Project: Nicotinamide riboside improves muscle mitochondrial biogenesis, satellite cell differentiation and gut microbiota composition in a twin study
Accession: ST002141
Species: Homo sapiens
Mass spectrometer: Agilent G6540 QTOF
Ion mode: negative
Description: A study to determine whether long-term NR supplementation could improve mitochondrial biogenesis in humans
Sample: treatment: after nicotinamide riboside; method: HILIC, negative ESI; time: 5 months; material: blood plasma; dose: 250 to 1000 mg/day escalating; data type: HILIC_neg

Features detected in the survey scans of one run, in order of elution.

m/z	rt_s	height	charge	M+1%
630.999	255	9.8e2	-	-
723.001	255	9.1e2	-	-
691.001	255	8.7e2	-	-
737.004	255	8.4e2	-	-
751.005	255	8.3e2	-	-
408.994	255	1.1e3	-	-
494.992	255	1.0e3	-	-
588.998	255	9.5e2	-	-
373.002	255	8.8e2	-	-
603.000	256	9.8e2	-	-
256.989	256	9.7e2	-	-
300.994	257	1.1e3	-	-
538.996	257	1.0e3	-	-
562.999	257	9.8e2	-	-
180.989	257	9.3e2	-	-
665.008	257	8.9e2	-	-
372.996	257	1.2e3	-	-
583.000	257	1.1e3	-	-
462.995	257	1.0e3	-	-
557.001	257	9.8e2	-	-
364.994	257	8.2e2	-	-
118.993	258	9.7e2	-	-
414.999	258	9.5e2	-	-
695.000	258	9.2e2	-	-
581.008	258	9.2e2	-	-
366.993	258	9.7e2	-	-
552.996	258	8.6e2	-	-
336.989	258	8.4e2	-	-
519.000	259	1.0e3	-	-
474.995	259	1.0e3	-	-
262.992	259	8.5e2	-	-
726.998	259	8.3e2	-	-
291.001	260	8.6e2	-	-
719.003	260	8.0e2	-	-
540.994	260	1.1e3	-	-
675.001	260	9.9e2	-	-
380.995	260	9.7e2	-	-
480.996	260	9.7e2	-	-
755.003	260	8.9e2	-	-
677.000	260	8.8e2	-	-
825.000	260	8.5e2	-	-
466.995	261	1.1e3	-	-
546.996	261	9.2e2	-	-
569.002	261	9.2e2	-	-
406.993	261	8.6e2	-	-
322.992	261	8.6e2	-	-
745.006	261	8.3e2	-	-
396.994	261	1.1e3	-	-
344.990	261	1.0e3	-	-
338.997	261	9.1e2	-	-
119.036	261	8.8e2	-	-
554.998	261	8.8e2	-	-
298.995	261	8.6e2	-	-
418.994	262	1.2e3	-	-
392.989	262	1.1e3	-	-
346.996	262	9.3e2	-	-
384.990	263	1.0e3	-	-
464.997	263	9.7e2	-	-
446.993	263	9.5e2	-	-
703.008	263	8.9e2	-	-
354.994	263	9.9e2	-	-
581.003	263	9.6e2	-	-
571.002	263	9.3e2	-	-
644.998	263	9.3e2	-	-
624.997	263	9.0e2	-	-
360.993	264	1.0e3	-	-
532.996	264	1.0e3	-	-
663.005	264	9.6e2	-	-
286.993	264	9.6e2	-	-
511.001	264	8.8e2	-	-
288.994	264	8.2e2	-	-
607.005	264	8.0e2	-	-
468.993	265	1.2e3	-	-
472.999	265	1.0e3	-	-
434.994	265	1.0e3	-	-
627.000	265	9.2e2	-	-
454.996	265	8.9e2	-	-
763.008	265	8.7e2	-	-
440.998	265	1.3e3	-	-
370.997	265	1.2e3	-	-
450.993	265	1.1e3	-	-
566.998	265	1.0e3	-	-
633.001	265	1.0e3	-	-
508.994	265	9.5e2	-	-
352.990	265	9.0e2	-	-
462.997	265	8.7e2	-	-
412.999	265	8.5e2	-	-
871.002	265	8.5e2	-	-
386.995	265	8.5e2	-	-
584.993	265	8.4e2	-	-
549.004	266	1.1e3	-	-
394.990	266	9.7e2	-	-
543.002	266	9.3e2	-	-
465.002	266	9.1e2	-	-
783.009	266	8.9e2	-	-
602.999	266	8.8e2	-	-
600.999	266	8.5e2	-	-
743.011	266	8.5e2	-	-
694.999	266	8.4e2	-	-
811.006	266	8.2e2	-	-
605.000	266	1.2e3	-	-
406.999	266	1.2e3	-	-
697.001	266	9.9e2	-	-
594.994	266	9.7e2	-	-
622.998	266	9.3e2	-	-
512.999	266	8.7e2	-	-
641.003	266	8.7e2	-	-
711.005	266	8.5e2	-	-
687.007	266	8.4e2	-	-
436.998	267	1.0e3	-	-
563.003	267	9.4e2	-	-
741.003	267	9.1e2	-	-
705.004	267	8.8e2	-	-
655.000	267	8.4e2	-	-
951.009	267	8.1e2	-	-
226.995	268	1.2e3	-	-
498.997	268	9.9e2	-	-
548.996	268	8.7e2	-	-
859.011	268	8.2e2	-	-
629.008	268	8.2e2	-	-
567.005	268	8.2e2	-	-
334.993	268	1.3e3	-	-
384.995	268	1.1e3	-	-
444.992	268	1.1e3	-	-
589.000	268	1.0e3	-	-
292.990	268	8.9e2	-	-
404.997	268	8.9e2	-	-
442.993	268	8.6e2	-	-
679.001	268	8.2e2	-	-
667.000	268	8.2e2	1	47
849.002	268	8.1e2	-	-
324.995	269	1.2e3	-	-
546.998	269	9.4e2	-	-
256.985	269	8.7e2	-	-
747.000	269	8.7e2	-	-
726.997	269	8.0e2	-	-
458.991	269	1.2e3	-	-
489.000	269	1.0e3	-	-
560.998	269	1.0e3	-	-
420.996	269	1.0e3	-	-
362.994	269	9.7e2	-	-
410.995	269	9.3e2	-	-
629.000	269	9.2e2	-	-
590.998	269	8.4e2	-	-
450.999	270	1.0e3	-	-
500.997	270	9.6e2	-	-
472.994	270	9.0e2	-	-
657.004	270	8.8e2	-	-
284.995	270	8.0e2	-	-
418.999	271	1.2e3	-	-
506.997	271	9.5e2	-	-
280.987	271	9.2e2	-	-
426.991	271	9.2e2	-	-
584.997	271	8.1e2	-	-
534.995	271	1.1e3	-	-
406.995	271	1.1e3	-	-
302.992	271	9.3e2	-	-
383.000	271	8.8e2	-	-
330.999	271	8.5e2	-	-
530.995	271	8.4e2	-	-
318.984	272	1.1e3	-	-
505.001	272	9.8e2	-	-
452.997	272	9.6e2	-	-
617.002	272	8.9e2	-	-
675.004	272	8.7e2	-	-
320.998	272	8.5e2	-	-
326.993	272	1.1e3	-	-
300.992	272	9.5e2	-	-
390.996	272	9.3e2	-	-
537.003	272	9.2e2	-	-
637.007	272	9.0e2	-	-
497.003	272	8.7e2	-	-
570.995	272	8.1e2	-	-
348.994	273	8.1e2	-	-
1030.818	279	8.3e2	-	-
1268.772	279	1.2e3	-	-
1404.746	279	9.4e2	-	-
1234.778	280	9.0e2	-	-
1098.802	280	1.2e3	-	-
1336.759	280	8.6e2	-	-
894.841	281	1.3e3	-	-
826.851	282	1.1e3	-	-
758.865	282	1.1e3	-	-
324.990	283	8.1e2	-	-
470.996	284	1.0e3	-	-
390.999	284	9.3e2	-	-
592.999	285	8.8e2	-	-
540.994	285	8.6e2	-	-
514.996	285	8.1e2	-	-
300.996	285	9.3e2	-	-
484.995	285	8.8e2	-	-
440.996	287	1.1e3	-	-
338.993	287	9.6e2	-	-
632.996	287	8.6e2	-	-
374.992	288	1.1e3	-	-
466.998	288	8.2e2	-	-
338.998	288	8.0e2	-	-
486.998	289	1.0e3	-	-
300.993	289	9.5e2	-	-
426.988	289	9.2e2	-	-
547.003	289	8.2e2	-	-
464.997	290	1.1e3	-	-
592.993	290	8.4e2	-	-
388.995	290	9.4e2	-	-
426.996	291	1.0e3	-	-
332.997	291	9.1e2	-	-
344.990	291	1.1e3	-	-
314.993	291	9.5e2	-	-
637.001	292	9.3e2	-	-
520.996	292	8.6e2	-	-
396.991	292	8.6e2	-	-
500.991	292	8.1e2	-	-
775.005	293	8.9e2	-	-
360.994	293	8.6e2	-	-
334.988	293	8.1e2	-	-
561.002	294	8.4e2	-	-
423.004	294	8.3e2	-	-
422.996	294	8.4e2	-	-
644.989	294	8.0e2	-	-
186.104	295	9.5e2	-	-
324.989	296	1.2e3	-	-
302.991	296	1.2e3	-	-
235.007	296	1.2e3	-	-
569.001	296	9.3e2	-	-
745.017	296	9.1e2	-	-
394.991	296	8.1e2	-	-
514.995	296	1.1e3	-	-
522.999	296	9.5e2	-	-
454.997	296	8.4e2	-	-
418.994	297	1.1e3	-	-
292.987	297	9.1e2	-	-
256.990	297	8.6e2	-	-
795.006	297	8.3e2	-	-
432.991	298	1.1e3	-	-
580.997	298	9.1e2	-	-
156.052	299	1.0e3	-	-
502.998	299	9.5e2	-	-
687.001	299	8.1e2	-	-
538.995	300	1.0e3	-	-
587.002	300	9.0e2	-	-
562.997	300	8.7e2	-	-
540.993	300	8.5e2	-	-
692.996	301	9.7e2	-	-
554.993	301	9.5e2	-	-
661.002	301	9.4e2	-	-
655.001	301	9.1e2	-	-
306.996	301	9.1e2	-	-
322.996	301	8.8e2	-	-
648.999	301	8.7e2	-	-
256.986	301	8.5e2	-	-
597.003	301	8.4e2	-	-
350.996	301	8.2e2	-	-
316.988	301	1.2e3	-	-
318.988	301	1.1e3	-	-
583.000	301	9.6e2	-	-
370.993	301	9.5e2	-	-
426.985	301	9.3e2	-	-
388.992	301	8.8e2	-	-
518.992	301	8.5e2	-	-
612.998	301	8.4e2	-	-
781.001	301	8.2e2	-	-
456.992	302	1.0e3	-	-
338.998	302	9.6e2	-	-
494.989	302	9.5e2	-	-
719.003	302	8.8e2	-	-
666.993	302	8.3e2	-	-
567.001	302	9.9e2	-	-
550.998	302	9.2e2	-	-
500.998	302	8.9e2	-	-
428.997	302	8.7e2	-	-
284.998	302	8.3e2	-	-
520.909	302	8.2e2	-	-
368.994	303	1.1e3	-	-
268.989	303	1.0e3	-	-
486.995	303	8.7e2	-	-
664.993	303	8.4e2	-	-
506.997	304	9.0e2	-	-
835.003	304	8.0e2	-	-
439.000	304	9.2e2	-	-
338.992	304	8.5e2	-	-
665.004	304	8.4e2	-	-
342.986	305	1.1e3	-	-
534.999	305	1.0e3	-	-
537.004	305	9.7e2	-	-
454.994	307	8.9e2	-	-
584.996	307	8.6e2	-	-
458.992	308	1.2e3	-	-
180.974	308	1.2e3	-	-
134.865	308	9.5e2	-	-
384.936	308	8.8e2	-	-
320.997	308	8.7e2	-	-
498.999	309	1.0e3	-	-
406.994	309	9.8e2	-	-
548.998	309	9.0e2	-	-
394.981	309	1.2e3	-	-
432.996	309	1.1e3	-	-
331.001	309	8.4e2	-	-
280.980	310	1.2e3	-	-
452.999	310	1.1e3	-	-
212.995	310	9.9e2	-	-
518.999	310	9.6e2	-	-
562.993	310	8.9e2	-	-
102.957	310	8.9e2	-	-
616.999	310	1.2e3	-	-
663.009	310	1.0e3	-	-
444.987	310	9.3e2	-	-
699.003	310	9.1e2	-	-
488.999	310	8.8e2	-	-
400.999	311	1.2e3	-	-
354.990	311	1.1e3	-	-
318.989	311	1.1e3	-	-
450.996	311	1.1e3	-	-
442.994	311	8.7e2	-	-
436.989	311	8.7e2	-	-
715.003	311	8.4e2	-	-
544.981	311	8.2e2	-	-
382.996	312	1.1e3	-	-
396.993	312	9.9e2	-	-
446.998	312	9.0e2	-	-
262.992	312	8.8e2	-	-
480.997	312	8.5e2	-	-
426.989	312	8.3e2	-	-
632.997	312	8.2e2	-	-
652.999	312	8.1e2	-	-
452.995	312	1.1e3	-	-
564.996	312	9.4e2	-	-
482.994	312	9.1e2	-	-
641.001	312	8.9e2	-	-
218.033	312	8.5e2	-	-
360.995	312	8.0e2	-	-
254.992	313	1.1e3	-	-
336.994	313	9.7e2	-	-
423.000	313	1.2e3	-	-
312.995	313	1.0e3	-	-
302.991	313	1.0e3	-	-
339.003	313	9.5e2	-	-
528.996	313	9.2e2	-	-
622.994	313	9.1e2	-	-
711.007	313	9.0e2	-	-
639.002	313	9.0e2	-	-
412.995	313	8.8e2	-	-
590.996	313	8.3e2	-	-
268.987	314	1.3e3	-	-
306.999	314	1.3e3	-	-
516.998	314	1.2e3	-	-
258.998	314	1.2e3	-	-
500.997	314	1.0e3	-	-
540.993	314	1.0e3	-	-
250.994	314	9.8e2	-	-
740.993	314	9.3e2	-	-
670.994	314	9.1e2	-	-
594.991	314	8.9e2	-	-
628.998	314	8.4e2	-	-
649.000	314	8.2e2	-	-
242.988	314	8.2e2	-	-
473.000	315	1.2e3	-	-
454.999	315	1.2e3	-	-
605.007	315	1.2e3	-	-
300.993	315	1.1e3	-	-
536.999	315	9.8e2	-	-
362.994	315	9.8e2	-	-
274.995	315	9.5e2	-	-
598.997	315	9.0e2	-	-
192.991	315	8.8e2	-	-
665.000	315	8.5e2	-	-
757.012	315	8.3e2	-	-
340.999	315	1.2e3	-	-
444.982	315	1.1e3	-	-
342.991	315	9.7e2	-	-
534.995	315	9.6e2	-	-
334.994	315	9.6e2	-	-
424.996	315	9.5e2	-	-
589.001	315	9.4e2	-	-
542.995	315	9.2e2	-	-
685.001	315	9.0e2	-	-
580.995	315	8.6e2	-	-
560.995	315	8.4e2	-	-
596.997	315	8.3e2	-	-
310.993	315	8.1e2	-	-
414.998	316	1.0e3	-	-
228.991	316	9.5e2	-	-
609.001	316	9.5e2	-	-
506.988	316	9.5e2	-	-
700.994	316	8.4e2	-	-
694.993	316	8.3e2	-	-
130.993	316	1.2e3	-	-
520.997	316	1.0e3	-	-
635.000	316	9.4e2	-	-
570.993	316	8.5e2	-	-
396.991	317	1.1e3	-	-
224.996	317	9.7e2	-	-
402.999	317	9.6e2	-	-
538.997	317	9.3e2	-	-
644.978	317	9.1e2	-	-
514.997	317	9.0e2	-	-
208.984	317	8.5e2	-	-
343.046	317	8.4e2	-	-
392.989	317	8.4e2	-	-
557.003	317	8.1e2	-	-
356.996	318	1.2e3	-	-
